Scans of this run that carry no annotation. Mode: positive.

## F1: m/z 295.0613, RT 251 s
    73.011: 9999
    264.019: 1584
    215.973: 1442
    127.044: 630
    114.037: 408
    192.015: 399
    186.018: 374
    262.082: 369
    215.086: 363
    104.983: 350

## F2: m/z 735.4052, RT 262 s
    298.207: 9999
    84.082: 8012
    581.391: 5693
    166.162: 4682
    123.119: 1794
    166.145: 927
    216.125: 850
    298.167: 622
    110.098: 585
    231.988: 478

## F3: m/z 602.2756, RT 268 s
    311.095: 9999
    312.102: 8022
    310.087: 7670
    426.134: 4409
    329.105: 4008
    328.097: 3930
    228.008: 2612
    256.003: 2333
    197.998: 2179
    566.253: 1958

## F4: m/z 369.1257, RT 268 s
    215.001: 9999
    198.034: 7831
    155.987: 4819
    196.055: 4570
    297.043: 3545
    299.059: 2585
    256.040: 2578
    125.976: 2472
    214.066: 2281
    238.029: 2068

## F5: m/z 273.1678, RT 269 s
    273.168: 9999
    149.777: 1308
    57.070: 1036
    81.070: 610
    67.431: 604
    109.544: 563
    82.619: 505

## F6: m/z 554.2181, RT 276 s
    439.180: 9999
    231.068: 4126
    213.058: 2588
    212.050: 2226
    438.172: 1400
    299.058: 1043
    281.048: 1036
    252.080: 838
    328.095: 832
    214.067: 770

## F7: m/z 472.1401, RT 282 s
    144.045: 9999
    116.054: 8134
    283.063: 7821
    190.088: 3159
    130.066: 2973
    172.077: 2912
    73.011: 1974
    299.999: 1689
    189.996: 1197
    361.029: 987

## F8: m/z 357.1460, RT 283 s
    357.147: 9999
    263.993: 8031
    169.966: 7758
    245.983: 5615
    215.972: 3017
    157.966: 3015
    171.946: 2761
    187.977: 2749
    184.954: 2561
    202.964: 2522

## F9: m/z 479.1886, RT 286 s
    116.053: 9999
    267.121: 7900
    73.011: 3872
    479.191: 1174
    235.094: 1144
    255.940: 556
    256.993: 541
    199.984: 488

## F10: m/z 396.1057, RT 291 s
    276.084: 9999
    396.106: 2423
    247.057: 1219
    287.353: 260
    87.012: 235

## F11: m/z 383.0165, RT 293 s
    131.065: 9999
    383.020: 1366
    347.042: 1362
    227.020: 522
    318.015: 463
    73.011: 312
    245.031: 285
    300.046: 285
    193.032: 269
    273.035: 238

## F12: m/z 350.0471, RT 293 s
    350.050: 9999
    319.007: 2517
    265.013: 1153
    279.027: 767
    309.180: 665
    266.324: 624
    309.664: 584

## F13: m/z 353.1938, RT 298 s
    353.197: 9999
    295.154: 1488
    237.149: 1117
    123.881: 309

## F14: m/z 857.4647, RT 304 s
    216.124: 9999
    857.466: 5131
    360.166: 3491
    159.066: 2396
    123.117: 1904
    643.345: 1592
    298.202: 1018
    499.295: 864
    398.403: 760
    212.852: 751

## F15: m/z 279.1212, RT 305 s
    219.058: 9999
    279.122: 5576
    149.023: 2868
    201.047: 1592
    234.961: 704
    104.125: 594
    113.870: 550

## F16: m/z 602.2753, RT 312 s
    231.069: 9999
    328.098: 7709
    329.106: 7074
    353.178: 4523
    244.076: 3120
    311.095: 2622
    214.066: 2167
    360.124: 2098
    444.145: 1766
    330.116: 1681

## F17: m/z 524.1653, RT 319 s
    302.081: 9999
    254.995: 2668
    309.037: 1794
    292.969: 1784
    197.995: 1494
    256.002: 1267
    156.958: 1004
    378.110: 790
    327.047: 777
    196.992: 731

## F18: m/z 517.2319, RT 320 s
    319.106: 9999
    173.012: 4392
    271.049: 3625
    191.022: 2578
    219.018: 2418
    301.096: 1279
    289.059: 1167
    155.001: 1139
    201.007: 956
    337.118: 808

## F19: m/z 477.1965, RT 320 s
    196.994: 9999
    457.242: 4060
    275.074: 3894
    375.164: 2695
    377.112: 2290
    329.091: 2092
    293.083: 2026
    177.036: 1899
    261.063: 1888
    359.099: 1854

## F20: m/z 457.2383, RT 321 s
    275.071: 9999
    227.050: 6332
    177.034: 5366
    257.060: 4553
    293.082: 3964
    245.060: 3789
    159.023: 3188
    457.237: 2888
    375.160: 2859
    327.139: 2849

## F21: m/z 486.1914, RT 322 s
    302.081: 9999
    254.995: 3432
    197.997: 1274
    256.003: 1010
    252.044: 982
    273.006: 953
    156.958: 934
    254.023: 725
    270.055: 677
    355.087: 567

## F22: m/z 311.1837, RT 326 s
    311.184: 9999
    95.085: 1323
    81.070: 1080
    109.101: 936
    67.054: 594
    123.081: 467
    123.117: 443
    69.070: 415
    83.086: 394
    265.943: 378

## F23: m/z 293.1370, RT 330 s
    293.137: 9999
    67.054: 1072
    123.081: 1048
    79.054: 906
    95.085: 889
    81.070: 873
    93.070: 785
    177.165: 572
    99.044: 449

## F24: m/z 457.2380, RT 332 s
    275.071: 9999
    227.050: 7738
    177.034: 6342
    257.060: 4668
    245.060: 4167
    159.023: 3894
    293.082: 3664
    375.160: 3300
    327.139: 3059
    457.238: 2707

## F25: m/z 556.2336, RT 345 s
    341.106: 9999
    243.068: 5654
    342.114: 4733
    185.027: 1769
    296.108: 1645
    441.196: 1617
    225.058: 1571
    266.096: 1302
    302.082: 1261
    340.099: 1096

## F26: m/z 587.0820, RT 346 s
    323.997: 9999
    426.056: 1376
    262.076: 1083
    587.083: 845
    541.202: 483
    93.030: 406

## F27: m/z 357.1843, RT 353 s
    182.173: 9999
    181.170: 4992
    228.162: 4719
    70.065: 2810
    185.957: 1600
    184.953: 1481
    227.160: 1412
    140.095: 1290
    341.117: 1211

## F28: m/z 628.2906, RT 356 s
    342.112: 9999
    245.084: 8193
    343.119: 6899
    325.109: 4021
    266.097: 3364
    344.122: 3108
    244.076: 3051
    228.082: 2700
    341.102: 2595
    458.160: 2455

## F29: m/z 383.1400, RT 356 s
    266.097: 9999
    84.081: 6004
    228.082: 5689
    200.049: 4406
    245.085: 3019
    155.988: 2808
    210.070: 2788
    90.948: 2617
    214.066: 2593
    154.007: 2436

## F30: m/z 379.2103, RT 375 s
    379.211: 9999
    263.163: 2917
    155.011: 1202
    98.984: 910
    223.278: 504
    105.892: 467

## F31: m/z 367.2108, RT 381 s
    212.001: 9999
    188.985: 9638
    206.995: 3117
    167.070: 2358
    240.980: 1667
    170.974: 1467
    230.011: 1300
    367.208: 1215
    72.937: 661
    180.959: 616

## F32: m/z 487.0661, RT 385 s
    241.991: 9999
    325.010: 8778
    223.981: 5786
    426.056: 2517
    487.065: 1229
    268.958: 991
    133.032: 737
    265.008: 610
    162.059: 524
    221.964: 392

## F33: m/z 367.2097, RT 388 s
    212.001: 9999
    188.985: 8485
    367.211: 3086
    206.996: 2946
    240.981: 2008
    170.975: 1416
    230.012: 1265
    180.959: 931
    198.970: 754
    261.135: 733

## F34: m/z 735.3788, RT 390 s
    523.251: 9999
    391.133: 7529
    196.997: 6796
    505.241: 6655
    409.145: 5566
    373.122: 2481
    343.111: 1841
    295.036: 1763
    433.167: 1322
    293.094: 1056

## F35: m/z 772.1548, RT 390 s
    541.077: 9999
    772.153: 5097
    497.087: 4921
    474.097: 2524
    518.087: 1660
    462.098: 1096
    430.108: 828
    655.134: 745
    492.108: 742
    471.109: 568

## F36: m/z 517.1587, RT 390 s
    319.033: 9999
    372.036: 9364
    318.030: 7070
    261.032: 6430
    262.035: 5185
    371.033: 4565
    289.023: 3359
    279.040: 3313
    346.057: 2883
    403.056: 2859

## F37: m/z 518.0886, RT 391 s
    307.022: 9999
    263.032: 7738
    475.102: 3601
    281.043: 3198
    463.101: 2817
    431.116: 2037
    291.027: 1506
    261.033: 1288
    405.059: 1084
    421.126: 1067

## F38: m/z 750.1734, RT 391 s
    518.087: 9999
    474.098: 6357
    462.098: 3681
    492.109: 1538
    420.125: 1068
    430.109: 868
    419.081: 515
    446.105: 487
    392.094: 453
    434.103: 417

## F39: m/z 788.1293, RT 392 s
    557.054: 9999
    513.065: 5527
    788.131: 5214
    474.096: 1505
    526.968: 855
    104.061: 535

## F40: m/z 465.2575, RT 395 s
    465.259: 9999
    253.117: 7817
    351.154: 3032
    235.107: 1213
    165.100: 941
    253.143: 685
    394.716: 586
    75.951: 532

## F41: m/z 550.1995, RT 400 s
    316.097: 9999
    254.995: 3078
    290.972: 1974
    321.055: 1899
    256.003: 1351
    339.066: 1006
    197.997: 994
    284.071: 931
    156.958: 832
    224.961: 686

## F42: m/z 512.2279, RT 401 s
    314.102: 9999
    253.000: 4895
    154.963: 1771
    196.002: 1636
    282.076: 1108
    254.008: 922
    226.013: 691
    264.065: 666
    367.102: 629
    271.010: 598

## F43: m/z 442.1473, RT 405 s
    249.073: 9999
    131.064: 3618
    73.011: 3137
    275.086: 2408
    203.082: 1592
    119.016: 1433
    213.110: 1094
    162.055: 959
    410.121: 898
    212.107: 789

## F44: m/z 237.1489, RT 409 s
    121.101: 9999
    83.049: 8456
    93.070: 7233
    81.070: 7200
    139.112: 5558
    55.054: 4529
    175.112: 3971
    169.076: 3339
    123.117: 3304
    153.055: 3297

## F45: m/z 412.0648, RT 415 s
    207.077: 9999
    162.055: 3803
    177.999: 1976
    134.060: 1254
    121.028: 1001
    412.064: 880
    259.072: 768
    178.049: 589
    231.076: 497
    107.010: 451

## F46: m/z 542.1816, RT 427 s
    367.051: 9999
    383.047: 1950
    239.039: 1637
    385.062: 1570
    414.067: 1471
    322.053: 1360
    337.040: 1130
    358.074: 945
    212.051: 941
    270.022: 797

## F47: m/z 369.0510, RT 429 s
    283.026: 9999
    239.036: 6923
    269.011: 6064
    186.968: 5995
    225.021: 4440
    184.953: 3693
    156.958: 3281
    238.028: 2561
    213.956: 2536
    241.016: 2151

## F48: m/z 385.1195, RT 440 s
    157.967: 9999
    184.955: 5790
    198.994: 2671
    113.964: 2254
    175.978: 2148
    156.959: 1981
    128.952: 1706
    169.968: 1617
    140.988: 1413
    202.965: 1406

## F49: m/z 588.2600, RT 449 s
    171.982: 9999
    384.124: 9701
    256.003: 8793
    358.108: 7035
    230.024: 6186
    247.998: 4221
    189.992: 4089
    386.140: 3940
    228.008: 3586
    298.087: 3498

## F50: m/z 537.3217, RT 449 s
    537.321: 9999
    267.157: 1196
    391.191: 1178
    409.201: 745
    165.033: 137
    519.310: 115
    465.502: 100
    187.964: 99
    445.205: 95
    342.895: 93

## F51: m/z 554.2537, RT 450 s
    330.113: 9999
    298.026: 6410
    254.996: 3967
    536.240: 3593
    312.103: 3183
    426.142: 3047
    311.096: 2502
    199.989: 2309
    310.089: 1881
    395.118: 1843

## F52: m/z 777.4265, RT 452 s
    551.269: 9999
    423.150: 6132
    196.992: 5600
    405.140: 3403
    533.259: 2820
    387.129: 2104
    295.030: 1242
    289.092: 901
    357.118: 895
    375.129: 882

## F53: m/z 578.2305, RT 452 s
    330.113: 9999
    254.995: 2883
    290.972: 2208
    335.071: 1727
    256.003: 1169
    197.997: 1047
    353.081: 985
    298.087: 759
    156.958: 662
    224.961: 611

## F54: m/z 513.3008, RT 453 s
    293.083: 9999
    275.072: 8822
    245.061: 6811
    177.034: 6313
    403.193: 6210
    227.050: 5624
    513.302: 4909
    257.061: 3994
    355.171: 3076
    195.044: 1861

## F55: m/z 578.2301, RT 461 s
    330.113: 9999
    254.995: 3137
    290.972: 2235
    335.071: 1855
    298.087: 1202
    353.082: 1101
    256.003: 1075
    197.997: 1044
    156.958: 809
    300.102: 616

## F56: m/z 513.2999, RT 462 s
    275.071: 9999
    227.050: 6430
    177.034: 4707
    257.060: 4665
    245.060: 4087
    403.192: 3879
    293.082: 3737
    513.300: 3440
    355.170: 2900
    159.023: 2488

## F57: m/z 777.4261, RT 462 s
    533.259: 9999
    196.993: 9613
    551.270: 9130
    405.140: 8661
    423.150: 7270
    387.130: 3447
    295.030: 3337
    357.118: 2702
    289.092: 2018
    277.020: 1604

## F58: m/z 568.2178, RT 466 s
    154.963: 9999
    266.081: 5200
    172.974: 4006
    271.983: 3247
    286.036: 2649
    209.982: 2627
    440.207: 2510
    311.978: 2395
    155.010: 2373
    306.113: 2214

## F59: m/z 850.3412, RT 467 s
    291.965: 9999
    420.087: 8407
    107.010: 3972
    464.076: 3664
    364.959: 2815
    482.087: 1938
    336.065: 1854
    336.963: 1754
    292.075: 1661
    281.137: 1598

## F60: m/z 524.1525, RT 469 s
    363.105: 9999
    275.086: 8534
    73.010: 4126
    203.082: 2331
    243.944: 1671
    233.048: 1461
    225.933: 1456
    299.971: 1257
    404.132: 929
    201.021: 860

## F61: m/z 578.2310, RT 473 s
    330.112: 9999
    298.086: 2151
    290.972: 1948
    254.995: 1655
    335.071: 1448
    249.990: 1197
    197.997: 815
    223.974: 800
    277.985: 711
    156.958: 705

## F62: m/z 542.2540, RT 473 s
    330.112: 9999
    298.086: 3215
    254.995: 2408
    156.958: 1288
    197.997: 1210
    256.002: 862
    273.009: 773
    280.076: 756
    240.008: 634
    300.102: 604

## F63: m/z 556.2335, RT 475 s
    344.091: 9999
    156.958: 6767
    286.985: 4626
    256.974: 4004
    174.969: 3403
    197.997: 3191
    268.974: 3012
    211.977: 2062
    308.107: 2060
    241.987: 1982

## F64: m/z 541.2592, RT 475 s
    273.020: 9999
    285.020: 7485
    245.024: 7089
    274.023: 4934
    227.013: 4743
    286.023: 4565
    414.144: 4414
    246.028: 2693
    413.141: 1992
    228.017: 1931

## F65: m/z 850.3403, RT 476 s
    291.964: 9999
    420.085: 7358
    107.010: 4458
    364.956: 3484
    464.073: 2951
    482.084: 2189
    336.962: 1767
    263.969: 1599
    281.136: 1522
    336.063: 1514

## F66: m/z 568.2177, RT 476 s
    154.963: 9999
    266.081: 6865
    209.982: 4548
    253.972: 3354
    268.976: 3300
    311.978: 2837
    155.971: 2330
    306.113: 2195
    196.002: 2160
    310.072: 2003

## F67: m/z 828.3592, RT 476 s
    442.203: 9999
    156.958: 9462
    442.095: 8710
    268.077: 7675
    211.977: 4411
    255.968: 3527
    312.067: 3191
    313.974: 2883
    570.213: 2856
    308.108: 2744

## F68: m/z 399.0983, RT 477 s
    184.953: 9999
    157.966: 5190
    156.958: 3291
    268.076: 2785
    202.964: 2304
    230.959: 2237
    288.029: 2189
    171.945: 2147
    270.019: 1969
    140.963: 1964

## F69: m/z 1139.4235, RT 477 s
    335.077: 9999
    261.039: 9818
    405.084: 5898
    109.029: 2658
    225.018: 2329
    173.022: 2040
    127.040: 1733
    387.073: 1731
    243.028: 1703
    383.283: 833

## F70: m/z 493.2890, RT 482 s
    493.287: 9999
    253.116: 6415
    351.152: 3430
    165.100: 908
    195.003: 738
    235.105: 620
    166.084: 296
    299.259: 229
    307.162: 194
    207.111: 114

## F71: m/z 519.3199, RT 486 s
    102.092: 9999
    519.324: 1931
    123.117: 1283
    136.053: 978
    84.081: 524
    128.108: 482
    475.933: 437
    203.038: 375
    227.913: 367
    141.883: 308

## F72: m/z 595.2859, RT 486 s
    313.275: 9999
    283.020: 9882
    415.225: 7934
    595.288: 5624
    265.009: 4504
    203.053: 2754
    433.237: 1678
    176.992: 1435
    353.267: 935
    195.004: 818

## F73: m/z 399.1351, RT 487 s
    157.966: 9999
    198.993: 2697
    175.977: 2123
    113.964: 2054
    128.951: 1650
    140.987: 1332
    166.967: 1168
    171.982: 982
    96.961: 631
    160.953: 615

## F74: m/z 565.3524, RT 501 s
    565.353: 9999
    405.206: 1301
    281.172: 1023
    423.217: 729
    341.094: 303
    165.033: 298
    264.064: 248
    547.345: 152
    263.070: 109
    324.348: 92

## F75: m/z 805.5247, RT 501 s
    805.524: 9999
    405.206: 4804
    547.342: 2264
    404.210: 273
    263.069: 257
    281.172: 255
    281.901: 71

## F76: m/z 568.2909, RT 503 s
    342.133: 9999
    253.000: 5004
    196.002: 1728
    154.963: 1720
    310.107: 1272
    254.008: 1252
    226.012: 814
    312.123: 659
    292.097: 623
    254.994: 603

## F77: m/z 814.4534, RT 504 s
    344.128: 9999
    254.995: 2888
    526.258: 2751
    352.133: 2375
    272.107: 2369
    494.268: 2047
    300.102: 2027
    338.117: 1979
    570.285: 1841
    556.268: 1837

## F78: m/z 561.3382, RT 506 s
    275.074: 9999
    541.337: 8739
    417.212: 4980
    293.085: 4353
    257.062: 3606
    227.052: 3540
    245.062: 3361
    399.201: 2956
    369.190: 2342
    177.035: 1819

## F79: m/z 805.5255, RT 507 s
    805.524: 9999
    405.206: 4384
    547.342: 2311
    404.211: 360
    263.070: 348
    281.171: 167
    415.396: 117
    367.943: 114
    156.083: 92
    100.134: 59

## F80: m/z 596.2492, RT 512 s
    154.963: 9999
    280.097: 6191
    209.982: 3457
    253.972: 2934
    468.239: 2832
    311.978: 2319
    454.116: 2162
    324.087: 2158
    320.128: 2084
    286.035: 1919

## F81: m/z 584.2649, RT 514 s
    358.109: 9999
    156.958: 8300
    286.986: 5307
    256.975: 4948
    197.998: 4336
    268.976: 4238
    174.969: 3642
    312.104: 2568
    241.988: 2527
    169.966: 2329

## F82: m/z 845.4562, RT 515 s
    431.158: 9999
    445.137: 4462
    573.292: 1645
    257.032: 1378
    429.142: 1377
    313.094: 1143
    289.022: 1094
    190.985: 951
    215.021: 934
    315.111: 876

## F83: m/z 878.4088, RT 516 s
    464.112: 9999
    277.986: 5893
    249.991: 5234
    380.091: 3850
    223.975: 2954
    291.965: 2737
    107.010: 1712
    219.980: 1522
    237.954: 1302
    606.253: 1158

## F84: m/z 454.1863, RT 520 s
    162.055: 9999
    274.109: 3984
    342.134: 2707
    181.086: 2085
    300.263: 1410
    155.010: 881
    198.113: 745
    328.119: 715
    166.086: 708
    174.055: 693

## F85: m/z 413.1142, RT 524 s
    184.954: 9999
    157.966: 5424
    202.964: 4377
    288.031: 4040
    156.959: 2866
    282.093: 2479
    171.946: 2234
    326.083: 2167
    270.020: 2080
    276.965: 1598

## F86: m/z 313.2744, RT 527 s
    95.086: 9999
    81.070: 8608
    71.086: 7856
    313.277: 7245
    67.055: 5209
    109.102: 5092
    69.070: 4670
    83.086: 4292
    85.102: 3164
    97.102: 2837

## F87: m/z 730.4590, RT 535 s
    171.142: 9999
    589.533: 1539
    89.061: 670
    133.089: 406
    87.046: 324
    155.073: 261
    99.045: 213
    95.087: 194
    111.046: 133
    83.050: 132

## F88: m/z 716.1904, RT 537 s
    643.174: 9999
    656.182: 6533
    575.514: 5292
    584.159: 4401
    89.061: 2217
    638.170: 1577
    133.088: 1251
    680.174: 1213
    625.160: 904
    597.159: 821

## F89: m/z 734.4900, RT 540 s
    171.141: 9999
    593.532: 3117
    89.061: 2005
    133.088: 1313
    87.045: 619
    313.877: 409

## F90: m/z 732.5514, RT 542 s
    591.546: 9999
    89.061: 2605
    133.088: 1721
    95.087: 1180
    109.103: 678
    547.333: 534
    83.087: 401
    97.103: 397
    706.777: 389
    231.143: 384

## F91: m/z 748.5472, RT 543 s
    607.542: 9999
    89.061: 2710
    133.088: 1847
    95.087: 1224
    353.308: 668
    109.102: 551
    97.102: 546
    715.264: 538
    83.086: 511
    107.087: 501

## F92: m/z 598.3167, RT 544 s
    358.144: 9999
    254.995: 4692
    326.118: 2267
    197.997: 1479
    273.006: 1438
    256.003: 1272
    328.133: 1194
    156.958: 1010
    312.102: 898
    174.969: 777

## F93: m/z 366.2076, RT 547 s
    366.212: 9999
    276.233: 8002
    274.216: 408
    242.826: 403
    152.091: 369
    70.970: 358
    212.049: 339
    102.851: 330
    134.041: 324

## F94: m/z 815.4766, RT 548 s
    815.478: 9999
    313.275: 8774
    411.249: 1031
    429.266: 1024
    322.991: 619
    428.768: 520
    431.194: 499
    214.150: 475
    434.399: 464
    185.082: 420

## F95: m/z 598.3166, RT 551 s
    358.144: 9999
    254.996: 6259
    326.118: 3005
    197.998: 1781
    156.958: 1717
    328.134: 1556
    256.003: 1369
    228.008: 789
    308.108: 780
    411.147: 685

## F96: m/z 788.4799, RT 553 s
    788.485: 9999
    105.070: 1493
    133.086: 779
    89.059: 764
    463.774: 718
    446.313: 708
    545.317: 682
    181.221: 567

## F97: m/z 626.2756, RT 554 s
    156.958: 9999
    296.107: 6699
    211.977: 3842
    340.097: 3781
    255.967: 3366
    313.972: 2646
    498.263: 2272
    241.988: 2147
    197.998: 2001
    273.977: 1910

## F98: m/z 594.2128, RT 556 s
    594.220: 9999
    549.221: 9555
    297.082: 5102
    281.087: 1999
    315.092: 1864
    460.234: 1860
    278.063: 1859
    280.079: 1575
    327.057: 1557
    309.045: 1385

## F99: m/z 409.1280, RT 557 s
    271.012: 9999
    386.112: 8451
    131.000: 5961
    269.069: 5009
    204.964: 4541
    222.975: 3796
    145.016: 3530
    327.074: 3056
    231.017: 2771
    116.984: 2683

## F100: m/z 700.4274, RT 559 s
    89.061: 9999
    121.067: 9535
    105.071: 8183
    133.088: 6039
    269.159: 2473
    147.083: 1908
    87.045: 1566
    177.115: 1452
    131.088: 1162
    165.093: 990

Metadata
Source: Streptomyces coelicolor
Mass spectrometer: Orbitrap ID-X
Preparation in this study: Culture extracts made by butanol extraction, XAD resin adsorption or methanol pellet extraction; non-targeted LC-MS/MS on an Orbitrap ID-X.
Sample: extract: ethyl acetate; method: Orbitrap ID-X LC-MS/MS
Title: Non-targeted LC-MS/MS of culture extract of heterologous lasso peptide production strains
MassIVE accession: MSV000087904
